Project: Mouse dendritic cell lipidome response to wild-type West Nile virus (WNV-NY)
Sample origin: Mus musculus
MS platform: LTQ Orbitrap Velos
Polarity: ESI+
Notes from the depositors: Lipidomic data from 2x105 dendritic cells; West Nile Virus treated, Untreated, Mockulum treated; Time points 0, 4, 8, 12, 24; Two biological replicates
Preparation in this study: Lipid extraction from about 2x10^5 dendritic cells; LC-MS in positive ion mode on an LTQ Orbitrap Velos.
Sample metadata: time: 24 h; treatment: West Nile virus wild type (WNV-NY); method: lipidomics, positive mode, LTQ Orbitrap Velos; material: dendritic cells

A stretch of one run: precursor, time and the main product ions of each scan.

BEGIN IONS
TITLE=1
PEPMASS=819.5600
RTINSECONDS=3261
179.2043 3
184.0098 4
219.1676 7
220.2216 3
311.3834 2
384.2759 8
472.3933 4
509.2895 2
522.1941 11
527.3450 6
528.4155 3
548.5844 3
550.3195 2
576.8250 4
577.5183 7
578.3823 7
602.5023 12
621.6555 2
632.8055 3
633.6482 7
634.4730 13
672.5553 2
678.8303 2
688.5708 7
689.5483 44
690.4611 100
734.5022 2
744.5150 2
745.7886 29
746.5524 62
759.6232 2
763.5294 6
773.7885 2
774.7025 2
801.5808 17
802.5902 20
END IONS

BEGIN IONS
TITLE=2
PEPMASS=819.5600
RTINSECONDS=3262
180.1016 2
184.0686 2
185.1015 2
311.2917 2
384.1798 3
472.4720 2
522.1572 9
527.4937 3
528.4417 2
577.4788 10
578.3302 8
583.5389 2
602.4603 6
621.5126 2
632.3636 2
633.4788 8
634.4922 10
671.7860 2
672.6132 3
688.5759 7
689.4525 53
690.4257 100
691.2633 4
734.5670 2
744.8789 6
745.7083 27
746.5209 73
747.7645 2
748.5569 3
760.8849 2
763.5624 4
764.4646 2
775.8864 2
800.6405 3
802.3673 20
804.6962 3
END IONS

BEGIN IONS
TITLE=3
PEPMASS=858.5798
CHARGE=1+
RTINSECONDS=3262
96.0030 6
130.0989 5
145.8280 6
177.8647 6
184.0747 100
195.0374 13
202.8922 6
219.1750 11
259.1716 26
311.2985 20
321.8405 6
351.0818 6
542.1176 6
604.1295 6
676.3549 6
746.3759 11
775.1895 6
802.4307 18
811.2029 6
END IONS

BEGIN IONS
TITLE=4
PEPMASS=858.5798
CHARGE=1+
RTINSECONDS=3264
184.0192 14
219.1229 11
259.2167 40
292.3052 15
303.2023 12
311.2715 22
333.3376 12
495.0257 15
512.4636 11
534.6786 13
543.1149 14
557.5480 15
565.5223 11
623.4402 15
627.7595 11
631.3885 12
640.4520 31
641.4762 13
684.9994 12
724.4547 10
729.4303 14
745.2977 16
764.4369 12
771.4602 15
785.5162 21
798.7631 35
799.8558 27
800.8938 39
801.6571 21
802.5851 100
803.6823 42
823.1189 38
823.8616 78
840.0184 51
840.7926 69
841.6083 51
END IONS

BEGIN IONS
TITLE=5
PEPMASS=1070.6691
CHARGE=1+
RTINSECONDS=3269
277.3010 19
441.4493 14
449.4085 10
450.4114 20
643.4232 15
653.4393 23
686.6050 10
726.6674 18
771.9326 26
785.8762 16
799.7805 11
864.4897 17
902.1721 11
911.9332 7
927.6265 20
958.7345 43
969.2122 22
972.8480 15
986.5393 13
990.3855 23
1013.7333 7
1014.7485 100
1016.9806 11
1038.8059 10
1052.1875 4
1052.8871 14
END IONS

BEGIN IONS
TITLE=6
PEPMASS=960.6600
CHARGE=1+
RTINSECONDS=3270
283.1896 20
338.3798 41
339.3647 21
381.3099 18
531.3661 23
544.4619 37
558.4579 16
564.5244 26
565.1245 17
621.2817 62
622.2958 29
623.5524 23
628.8674 19
648.5436 25
661.6364 26
675.7126 15
676.8109 22
689.8590 82
692.5479 14
699.6163 32
742.6741 16
772.7094 27
783.5475 21
801.3871 18
828.5795 31
873.4799 14
874.2880 23
900.9938 25
903.5687 21
904.5789 31
908.5912 21
917.5504 21
921.3097 13
925.9839 54
942.8693 36
943.8158 100
END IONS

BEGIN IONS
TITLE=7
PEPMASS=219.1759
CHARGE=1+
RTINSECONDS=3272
137.1081 11
141.0500 42
163.1818 7
175.1955 9
177.0395 6
177.9886 6
201.1418 32
203.1982 100
END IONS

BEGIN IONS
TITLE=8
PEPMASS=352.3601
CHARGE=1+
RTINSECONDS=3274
95.1117 2
102.1276 1
123.1658 2
125.1651 2
128.0906 2
135.1756 1
144.0412 1
149.1899 1
153.1888 1
156.1866 2
163.2010 2
167.1009 1
170.1252 3
196.2527 1
198.2117 3
207.1838 1
209.2177 1
212.2434 4
223.2720 3
226.2843 5
235.2924 1
237.2922 1
247.2827 2
251.2545 2
254.3086 9
265.1753 2
282.2561 4
289.1087 1
296.2712 7
316.3895 1
317.3596 40
318.2021 2
324.1254 1
334.3458 13
335.3175 66
352.3602 100
END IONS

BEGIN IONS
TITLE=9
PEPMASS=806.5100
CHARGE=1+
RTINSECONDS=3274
152.0079 6
184.0749 14
219.1761 5
241.1584 3
370.1769 20
588.3459 15
806.5142 100
END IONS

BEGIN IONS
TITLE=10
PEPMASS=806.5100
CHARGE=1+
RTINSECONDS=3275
184.0026 7
219.1538 2
241.1679 9
370.2056 50
371.2173 5
588.4230 100
589.4335 19
621.5490 1
747.5967 1
788.7255 1
END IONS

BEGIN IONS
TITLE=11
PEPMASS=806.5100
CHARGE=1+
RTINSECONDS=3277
184.0189 6
219.1622 1
241.1454 7
370.1965 51
371.2659 6
535.6606 1
587.1961 1
588.4131 100
589.4343 22
788.7002 2
789.5671 1
END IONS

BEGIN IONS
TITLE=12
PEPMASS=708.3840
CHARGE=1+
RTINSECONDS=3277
105.0745 4
106.0175 5
184.0748 94
185.0784 26
186.0792 10
192.0440 5
227.2029 28
269.8943 6
271.2047 7
279.1100 5
325.7771 5
335.1816 13
336.0570 5
375.1386 7
420.0446 4
486.3532 5
495.2694 35
509.1887 33
551.3328 65
565.2510 12
607.3962 71
621.3152 100
663.4573 20
667.2352 8
END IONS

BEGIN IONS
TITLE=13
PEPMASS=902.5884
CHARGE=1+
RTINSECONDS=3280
310.3860 9
378.2787 9
460.4284 7
470.3190 24
475.3271 13
492.8998 10
529.4788 23
533.3463 17
549.6163 11
590.9751 7
601.7030 33
603.7587 100
612.6398 16
621.5088 46
622.3616 47
659.7252 24
664.1556 46
668.5205 15
714.5839 7
728.7251 36
755.5422 31
774.6290 30
801.8031 6
842.8329 24
845.1958 30
846.6204 49
857.4506 40
866.6720 55
867.7917 18
875.5574 12
884.8700 47
885.6609 21
END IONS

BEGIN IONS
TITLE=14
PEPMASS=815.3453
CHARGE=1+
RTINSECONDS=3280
116.9689 29
134.9799 2
184.0749 21
185.0792 1
195.0377 100
219.1764 3
END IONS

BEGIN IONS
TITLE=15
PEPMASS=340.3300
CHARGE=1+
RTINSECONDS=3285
81.0950 7
95.1203 11
96.1137 2
97.1123 18
98.1371 5
109.1040 7
110.0771 2
111.1225 10
112.1423 3
123.1384 9
124.0965 3
125.1298 4
137.1241 9
138.0956 3
139.0907 2
151.1449 6
152.1886 2
153.1793 4
154.1292 2
165.1525 3
179.1811 2
247.2503 5
248.2352 5
249.2738 10
250.2642 14
265.2615 11
266.3180 11
267.2835 81
268.2804 89
283.3479 3
284.3004 16
285.3067 100
286.2918 53
304.3754 3
322.3307 6
340.3323 11
END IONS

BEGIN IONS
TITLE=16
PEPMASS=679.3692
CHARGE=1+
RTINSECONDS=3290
221.2139 23
336.4073 43
363.4220 23
373.2931 43
417.3568 17
423.3938 19
451.3943 18
509.5043 26
575.5133 29
577.3655 20
589.4573 34
607.6609 32
621.4899 43
649.0029 39
661.4199 98
662.4808 100
END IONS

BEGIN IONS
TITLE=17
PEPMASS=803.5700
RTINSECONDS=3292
103.9563 5
131.9186 5
184.0770 10
219.1758 100
220.1790 82
221.1830 18
245.9914 5
267.3372 4
282.1434 5
335.9890 5
456.4116 5
545.9692 5
553.8076 6
706.3216 6
803.5730 6
END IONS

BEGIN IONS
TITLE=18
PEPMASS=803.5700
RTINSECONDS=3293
182.1331 2
203.1295 7
204.0896 4
205.1584 1
219.1162 100
220.0983 75
221.0924 22
504.3398 3
505.2979 3
506.3344 1
559.9076 2
561.0526 3
562.2137 4
617.1619 1
618.3996 1
671.5892 1
673.5466 1
674.4006 4
729.4767 4
730.4535 12
773.4229 1
784.5227 3
785.7434 17
786.5703 47
END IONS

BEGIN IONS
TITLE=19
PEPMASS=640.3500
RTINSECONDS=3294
227.1635 1
331.1833 1
332.2545 1
359.1835 2
370.3992 1
384.2902 1
387.3212 3
388.2627 5
433.1778 9
434.1799 19
495.5941 1
507.5799 1
528.3347 1
535.5198 2
554.5884 2
568.5135 2
577.6690 2
580.6406 1
582.5907 2
583.3585 6
584.3293 29
585.3759 3
595.4146 2
605.6119 2
622.3678 17
623.3772 100
624.1566 3
627.9139 1
633.0188 1
END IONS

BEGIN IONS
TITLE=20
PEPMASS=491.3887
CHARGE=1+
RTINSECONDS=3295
171.1247 3
220.2228 2
235.1268 3
239.1432 3
253.1875 4
275.2078 2
281.3100 3
305.2722 2
323.3877 4
329.3750 2
341.2640 3
363.3466 2
365.4257 4
375.3214 5
379.4302 6
393.3304 2
401.3830 2
403.0994 10
419.3730 17
427.5136 3
428.2311 2
431.3435 2
433.4076 3
434.6883 2
435.3601 4
436.1755 13
437.4056 6
445.4486 5
446.4481 4
447.4062 5
448.7608 3
454.9149 6
459.5005 3
473.4530 100
474.3598 12
474.9907 4
END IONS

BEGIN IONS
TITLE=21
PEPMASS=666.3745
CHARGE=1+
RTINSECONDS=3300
213.1651 1
215.1443 3
223.0536 3
271.2075 6
279.1166 9
335.1795 11
433.1571 4
453.1255 6
509.1891 38
565.2522 15
621.3150 100
END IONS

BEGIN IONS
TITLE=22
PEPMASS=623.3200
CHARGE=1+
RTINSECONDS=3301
147.1180 3
148.1214 2
189.1653 1
190.1687 1
223.0530 1
239.0484 1
240.0513 1
244.9993 3
246.0019 1
295.1123 1
296.1157 1
321.0310 1
322.0342 1
352.1773 1
377.0940 2
378.0976 3
379.0994 1
433.1577 12
434.1606 21
435.1631 10
510.1936 1
566.2558 1
567.2602 1
623.3221 100
END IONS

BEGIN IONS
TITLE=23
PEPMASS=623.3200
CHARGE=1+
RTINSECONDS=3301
241.1140 4
244.8798 4
272.1755 8
273.1984 5
279.1183 6
280.0909 6
321.0846 4
335.1633 6
336.1928 6
337.1822 6
351.2610 4
352.2880 6
361.0922 17
377.0806 9
378.0917 9
416.3704 5
417.1731 100
433.1566 47
434.1672 79
435.1579 22
453.1949 4
454.2303 7
509.2355 6
510.2070 24
511.2062 25
566.2838 34
567.2769 68
END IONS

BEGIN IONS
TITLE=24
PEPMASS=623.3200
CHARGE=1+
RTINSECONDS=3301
215.1295 3
239.0561 3
243.1673 3
271.1671 3
272.1969 6
273.2085 4
279.2076 3
280.1327 4
295.1231 3
296.0813 3
320.9986 3
335.2165 3
336.1517 6
337.1432 5
351.2045 3
352.1702 4
361.0963 14
377.1011 8
378.1058 8
416.4568 5
417.1870 83
433.1952 43
434.1848 66
435.1735 16
454.1434 6
509.2023 4
510.2422 20
511.2332 20
565.3539 4
566.2994 28
567.2959 55
623.3210 100
END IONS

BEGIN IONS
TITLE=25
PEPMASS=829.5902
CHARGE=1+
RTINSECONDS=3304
203.2159 4
219.1864 100
333.3942 1
555.3107 2
574.6353 1
581.8473 1
610.4805 3
611.3950 5
612.6515 1
623.5316 2
645.6989 1
661.4192 2
671.3881 2
687.5328 2
700.6487 1
717.6456 3
728.4894 1
737.1921 1
743.6174 1
753.7167 1
769.5873 4
770.7009 2
771.6554 3
773.5725 29
783.5288 1
784.3339 2
785.5197 2
795.6603 1
800.3218 1
802.1960 1
811.1168 3
811.8400 11
812.6431 6
END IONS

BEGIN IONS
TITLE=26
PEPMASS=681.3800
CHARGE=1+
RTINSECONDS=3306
100.0919 6
102.0697 6
130.0496 5
153.0533 6
163.8531 7
176.1691 7
194.2358 6
207.7921 5
227.7585 7
295.7184 6
346.1428 7
381.2472 7
423.3294 100
460.0961 7
490.0912 6
511.7307 6
523.0219 7
622.3220 18
END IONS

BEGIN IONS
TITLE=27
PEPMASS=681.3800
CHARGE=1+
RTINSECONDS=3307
195.0558 8
207.1937 2
241.1887 3
303.2770 3
311.2718 3
340.8101 3
369.2108 7
397.2520 3
418.2510 2
423.3549 96
425.3298 3
434.2678 8
445.5029 2
455.5067 2
474.2438 3
549.5548 4
551.5754 5
569.1810 4
575.2104 3
583.8992 5
586.3416 3
595.7494 8
611.2523 2
621.4062 14
622.4478 100
623.3969 9
625.3386 23
629.9382 3
636.3635 13
637.3892 3
645.5665 9
646.3069 12
649.5883 5
652.2351 2
652.8445 5
663.5291 10
END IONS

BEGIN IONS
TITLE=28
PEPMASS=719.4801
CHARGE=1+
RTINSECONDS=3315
99.0402 4
109.1024 4
132.9647 3
165.0251 3
184.0746 100
185.0796 9
243.1543 4
340.7448 4
353.0767 4
375.0491 3
386.7155 3
397.8560 4
496.0889 3
517.7139 4
565.5041 3
640.0327 4
641.3008 4
END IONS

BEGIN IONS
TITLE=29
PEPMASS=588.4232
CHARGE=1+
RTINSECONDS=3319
104.9518 13
152.0082 56
157.9963 14
194.0542 18
219.1765 38
249.1139 72
250.1175 83
251.1197 34
266.1421 22
267.1447 43
277.1823 18
334.9281 15
370.1761 100
447.2573 13
556.2210 20
END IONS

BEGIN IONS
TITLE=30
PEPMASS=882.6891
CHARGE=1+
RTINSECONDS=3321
283.2126 48
285.2186 11
309.3835 17
311.3091 14
342.2536 12
371.0178 13
446.2251 53
447.3807 13
468.3483 19
499.3582 24
551.8688 18
579.5952 17
580.5048 18
581.6929 11
607.5260 17
609.6854 11
622.7646 13
648.4255 11
663.6740 33
664.5362 90
665.4689 100
686.1288 11
729.3845 16
758.7961 14
777.5596 28
795.6276 15
797.5980 13
810.8521 11
822.7273 30
827.4990 38
829.6572 11
837.7194 12
847.8032 32
864.6427 97
865.7837 12
871.4237 21
END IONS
